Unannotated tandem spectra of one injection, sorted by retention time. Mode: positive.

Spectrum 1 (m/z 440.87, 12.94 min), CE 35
440.96:4 426.87:4 424.96:43 423.86:92 422.76:55 418.47:6 405.85:5 400.91:8 400.11:3 397.12:5 395.91:2 381.31:2 377.17:3 374.82:2 365.99:4 351.16:5 349.05:3 347.95:26 347.06:22 331.68:3 329.08:3 327.86:17 326.78:18 306.26:7 305.00:19 260.87:3 252.49:2 175.69:3 174.98:3 158.92:100

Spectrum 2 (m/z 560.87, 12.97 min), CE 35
560.82:16 550.71:3 544.02:2 542.86:70 541.90:48 540.86:10 538.06:3 530.94:2 528.69:2 528.06:3 524.94:3 519.45:3 517.13:7 516.45:2 510.98:2 500.80:3 499.85:3 484.71:3 484.09:4 483.29:3 469.12:2 466.86:100 465.89:15 464.83:12 447.97:3 446.92:44 446.10:12 445.39:6 442.00:3 424.80:74 414.25:2 392.02:5 372.85:2 339.22:3 295.04:2 158.90:30

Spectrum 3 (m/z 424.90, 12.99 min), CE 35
407.00:12 405.84:6 348.75:2 331.08:15 330.48:7 310.85:2 158.88:100

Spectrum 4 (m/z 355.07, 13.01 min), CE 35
339.12:4 285.11:10 266.96:100

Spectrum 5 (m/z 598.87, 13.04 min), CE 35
589.53:5 583.90:3 582.38:3 581.66:60 580.64:100 578.79:7 574.44:3 572.15:4 565.93:4 563.11:9 562.37:4 557.26:3 555.05:5 552.69:8 540.93:3 537.99:3 533.05:3 531.95:3 530.23:6 524.03:3 522.86:6 521.80:4 517.82:6 505.00:47 503.92:14 502.81:9 501.77:6 485.05:34 484.06:32 475.88:4 469.14:3 463.20:17 462.33:16 382.17:3 378.17:4 333.07:17

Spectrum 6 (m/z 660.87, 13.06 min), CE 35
660.70:17 659.35:3 643.62:7 642.85:52 642.22:40 641.32:14 631.36:2 624.93:11 624.04:2 623.10:5 616.02:2 615.04:2 584.08:6 575.09:5 567.02:66 566.13:27 564.86:12 563.63:4 546.94:100 545.90:29 543.15:3 542.09:3 528.82:31 526.24:3 524.95:30 523.82:9 514.79:2 477.02:2 452.65:3 312.50:3 302.18:2

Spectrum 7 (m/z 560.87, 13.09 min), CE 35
560.80:10 544.01:4 542.95:93 541.80:32 540.67:3 536.96:3 528.89:3 524.87:5 520.14:2 519.46:6 516.05:2 491.76:3 484.86:2 484.18:5 483.19:4 475.98:3 474.66:4 466.75:100 464.18:4 446.99:28 445.94:12 433.32:6 432.20:5 425.04:61 424.36:11 392.28:3 303.27:8 281.25:6 158.96:23

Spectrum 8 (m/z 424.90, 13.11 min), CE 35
406.96:10 406.04:6 330.84:19 310.88:2 158.91:100

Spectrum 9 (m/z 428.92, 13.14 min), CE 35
412.89:13 411.69:4 359.61:7 358.41:4 343.09:32 341.96:64 340.99:21 336.93:18 320.99:7 318.85:4 316.95:9 294.87:20 209.09:2 158.91:100

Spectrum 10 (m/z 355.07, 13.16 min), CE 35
339.06:5 336.92:2 285.02:13 266.99:100

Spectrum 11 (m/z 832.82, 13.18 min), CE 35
814.89:4 738.73:19 718.87:8 718.24:3 696.72:100 560.98:15 430.96:5 425.01:9

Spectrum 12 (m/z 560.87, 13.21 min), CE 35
560.77:11 551.26:8 548.80:4 543.82:7 542.83:83 541.91:44 541.08:4 539.82:3 533.05:2 531.08:3 528.95:3 524.99:3 519.77:11 518.52:6 515.26:7 514.21:3 503.07:5 499.16:3 497.96:3 497.06:3 496.01:3 484.62:8 469.93:3 467.01:82 466.27:15 465.11:4 464.23:4 447.83:3 446.98:47 446.03:16 432.11:3 424.91:100 423.79:6 392.25:3 303.16:4 158.97:30

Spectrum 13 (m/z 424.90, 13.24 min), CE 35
406.81:10 406.03:8 348.96:2 330.95:21 310.90:2 158.98:100

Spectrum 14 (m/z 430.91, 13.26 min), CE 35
412.99:12 412.00:6 360.70:3 359.99:3 359.19:4 343.11:37 342.01:53 341.06:23 337.04:14 320.91:9 318.78:6 316.98:8 294.98:14 294.35:2 208.95:3 158.88:100

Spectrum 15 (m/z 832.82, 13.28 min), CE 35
814.63:6 813.60:2 738.66:22 718.92:8 717.58:2 696.69:100 560.87:12 430.97:7 424.90:11

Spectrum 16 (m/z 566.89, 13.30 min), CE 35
566.75:4 556.49:2 548.93:33 548.19:7 521.71:2 472.79:14 470.76:2 452.89:14 452.13:4 430.88:100

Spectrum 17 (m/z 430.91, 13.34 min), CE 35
412.80:11 412.06:5 360.67:3 359.68:4 358.83:5 343.04:29 342.02:61 341.00:20 336.92:20 320.96:9 318.96:5 316.83:9 294.94:15 210.92:2 209.09:3 158.88:100

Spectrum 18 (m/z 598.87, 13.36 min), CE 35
598.72:26 590.26:9 589.51:47 583.42:6 581.91:40 580.87:100 580.26:20 579.46:5 578.24:7 577.31:5 574.50:20 568.20:9 567.40:5 566.48:8 562.98:13 561.16:7 553.96:5 552.99:7 544.38:5 543.25:6 541.50:6 539.76:8 535.84:5 534.93:7 522.64:14 504.70:45 503.87:9 501.82:5 484.95:40 483.94:28 481.19:5 466.90:5 462.90:30 462.30:10 451.42:7 333.15:13

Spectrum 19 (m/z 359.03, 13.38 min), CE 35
359.01:9 342.98:4 342.09:7 340.99:100 327.04:8 287.86:3 270.92:5 269.95:26 269.00:14 267.98:10 264.89:5

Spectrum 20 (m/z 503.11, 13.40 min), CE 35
502.84:2 485.88:5 484.86:36 466.92:5 415.04:22 408.88:15 389.04:6 341.10:14 298.64:8 281.10:100 264.96:3 221.08:9 158.99:2

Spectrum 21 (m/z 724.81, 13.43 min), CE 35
724.50:10 711.74:6 707.88:6 706.93:48 706.07:59 703.80:2 697.38:6 696.25:6 688.51:7 686.91:3 670.68:3 667.24:3 648.44:11 638.77:4 630.76:26 628.58:13 627.59:18 625.13:3 610.94:69 609.76:100 606.90:4 598.97:2 592.98:3 588.85:46 587.66:19 574.97:6 574.29:2 554.94:3 537.08:4 518.41:2 453.16:2 431.95:7 430.90:64

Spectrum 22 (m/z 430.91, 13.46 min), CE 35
430.84:2 412.97:14 411.96:6 360.73:2 359.67:4 358.62:3 343.06:38 342.07:57 341.00:21 336.85:20 320.94:11 318.95:7 316.85:6 294.92:20 210.93:2 208.87:4 158.87:100

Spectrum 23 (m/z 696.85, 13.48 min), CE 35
678.75:6 602.86:4 582.88:4 560.88:100

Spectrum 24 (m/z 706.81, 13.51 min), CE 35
699.03:5 693.41:6 691.82:14 690.93:63 690.24:43 689.04:22 678.27:12 674.24:5 673.04:41 672.30:24 664.78:6 663.37:7 651.44:41 650.14:8 642.52:6 640.29:20 632.71:33 621.68:9 614.99:75 614.25:20 612.26:11 594.90:76 594.07:53 593.18:13 591.71:5 590.74:9 589.92:4 581.52:4 576.82:14 572.90:100 571.65:7 554.93:7 487.08:5 437.02:7 300.88:5 231.00:6

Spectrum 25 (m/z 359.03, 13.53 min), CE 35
358.68:8 342.99:5 341.97:4 341.05:100 340.33:7 326.94:14 288.96:3 287.93:4 286.91:3 271.13:9 270.02:29 269.06:20 268.15:8 264.91:5 222.88:2

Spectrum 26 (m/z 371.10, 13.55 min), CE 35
355.05:100 352.87:10 283.24:2 282.19:2 128.97:3

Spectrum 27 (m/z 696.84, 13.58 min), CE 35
679.10:6 678.17:3 602.84:3 582.95:3 560.94:100

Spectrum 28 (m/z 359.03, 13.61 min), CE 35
359.27:3 350.06:3 342.99:3 342.09:3 340.98:100 329.96:2 327.08:9 288.08:4 287.03:5 271.07:8 270.05:26 269.10:19 268.13:8 264.96:5

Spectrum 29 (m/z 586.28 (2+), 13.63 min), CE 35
1015.70:2 998.43:9 997.47:21 981.86:3 969.37:2 883.68:2 882.50:5 698.26:2 690.35:5 577.69:45 576.44:7 569.51:4 568.77:19 567.86:20 563.96:3 562.63:3 559.73:2 557.02:8 556.30:6 555.57:6 549.95:3 542.02:3 537.11:2 529.15:100 520.50:3 519.78:8 509.83:2 493.87:4 492.95:20 491.98:6 485.12:2 482.33:7 471.77:8 449.74:6 383.25:3 175.13:4

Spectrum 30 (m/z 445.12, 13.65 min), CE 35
444.80:3 429.09:100 427.90:4 427.00:73 426.29:11 408.89:8 386.95:2 368.38:2 365.37:3 358.22:2 352.01:5 351.01:8 341.20:14 340.50:5 331.07:9 330.21:4 309.06:2 298.12:3 226.99:3 219.04:2 218.12:8 200.09:2 158.98:2

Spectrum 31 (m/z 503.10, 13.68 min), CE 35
502.71:3 494.63:3 493.80:2 486.48:2 485.69:4 484.88:22 484.00:2 466.95:5 456.70:3 415.03:27 409.86:2 408.83:10 389.06:6 341.06:11 298.84:5 298.07:2 281.05:100 265.06:3 221.04:6 158.97:3

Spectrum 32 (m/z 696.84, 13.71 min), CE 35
679.40:6 678.59:6 602.83:3 582.95:3 582.17:2 560.84:100

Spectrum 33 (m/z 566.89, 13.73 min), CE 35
566.78:3 558.93:3 558.10:4 557.20:6 549.13:16 548.40:9 521.30:6 520.54:5 514.81:2 513.78:2 509.79:3 472.82:10 452.97:14 451.76:4 430.81:100

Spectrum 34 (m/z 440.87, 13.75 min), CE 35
440.85:6 433.30:13 432.15:12 431.01:3 428.30:6 424.95:71 423.99:100 422.91:66 413.15:3 406.70:3 405.89:11 404.13:7 402.49:5 400.39:5 397.75:6 396.92:7 393.46:11 386.61:4 381.08:3 370.12:6 369.00:6 365.75:4 359.93:4 354.91:3 352.48:5 347.84:33 346.85:8 345.56:8 340.93:4 327.89:34 326.87:18 305.93:4 305.09:9 299.08:3 159.98:9 158.98:78

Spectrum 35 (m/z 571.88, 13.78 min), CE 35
564.17:13 563.21:28 558.29:3 555.76:30 554.79:100 554.06:12 552.74:5 551.44:4 550.45:3 549.53:12 543.00:6 536.80:12 527.81:11 527.00:18 519.21:5 515.38:11 512.57:5 501.07:4 496.17:3 487.92:5 478.86:31 477.87:5 476.93:4 475.72:4 473.24:3 459.13:47 458.51:44 456.81:6 444.32:5 440.86:5 436.94:43 436.08:9 426.48:3 408.09:3 362.25:6 361.38:3

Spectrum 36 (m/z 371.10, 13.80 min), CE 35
361.96:3 360.82:2 355.01:100 352.88:13 283.18:2 282.05:3 277.00:2 258.93:3 147.01:3

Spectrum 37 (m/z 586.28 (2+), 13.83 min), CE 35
1015.52:3 1014.65:2 998.74:11 997.57:21 969.85:3 883.56:4 882.53:7 788.43:2 691.48:2 690.42:4 660.36:2 578.42:3 577.51:44 576.08:4 571.67:3 569.01:13 568.04:16 556.64:9 555.93:4 547.28:3 537.44:3 529.03:100 520.55:3 519.75:7 499.49:3 498.55:2 493.17:14 491.98:4 482.38:5 471.80:5 463.40:4 175.06:3

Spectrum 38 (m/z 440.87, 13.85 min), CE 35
441.04:12 433.26:8 432.30:25 431.28:7 424.97:63 423.94:100 422.80:80 420.98:5 413.97:6 413.16:8 412.20:4 411.31:5 400.81:5 399.85:10 398.41:6 396.78:5 395.77:4 393.90:8 378.38:4 366.03:4 363.79:3 347.94:12 347.22:16 346.36:9 345.29:5 328.01:28 327.13:18 305.92:7 304.96:8 295.07:4 273.33:6 270.09:4 258.13:5 227.23:4 160.01:4 158.92:62

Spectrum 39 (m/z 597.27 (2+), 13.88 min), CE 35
1037.64:4 1019.47:3 690.33:4 588.96:46 588.19:75 583.05:2 582.27:10 580.03:23 579.19:21 578.47:5 575.42:3 573.59:13 570.93:3 567.55:44 566.85:4 564.63:4 558.59:7 557.77:3 555.35:4 552.53:3 549.51:2 539.96:100 531.45:10 530.79:13 525.03:4 522.19:3 519.21:7 510.10:16 504.30:7 502.76:9 482.99:3 482.13:3 474.41:3 461.79:4 460.92:3 450.86:4

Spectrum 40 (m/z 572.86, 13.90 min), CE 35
572.58:11 564.09:20 563.45:16 562.77:8 555.97:13 554.90:100 554.30:23 553.39:5 552.31:6 551.45:4 543.11:8 536.87:7 531.43:4 530.26:5 528.90:7 528.05:4 526.96:20 519.45:4 517.85:3 516.01:7 514.99:4 507.08:4 481.42:4 479.00:20 478.21:11 476.77:5 475.10:5 466.32:3 459.00:68 458.01:13 456.90:6 449.95:4 444.46:3 440.95:4 436.89:26 435.97:6

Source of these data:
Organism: Homo sapiens
Acquired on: Thermo LTQ XL
This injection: method: gel loaded with 2ug_Protein; treatment: exercise on treadmill; material: sweat; fraction: gel slice C; chromatography: Reversed phase; Easy-Spray PepMap 50µm x 150µm, 100Å, 2µm
Project: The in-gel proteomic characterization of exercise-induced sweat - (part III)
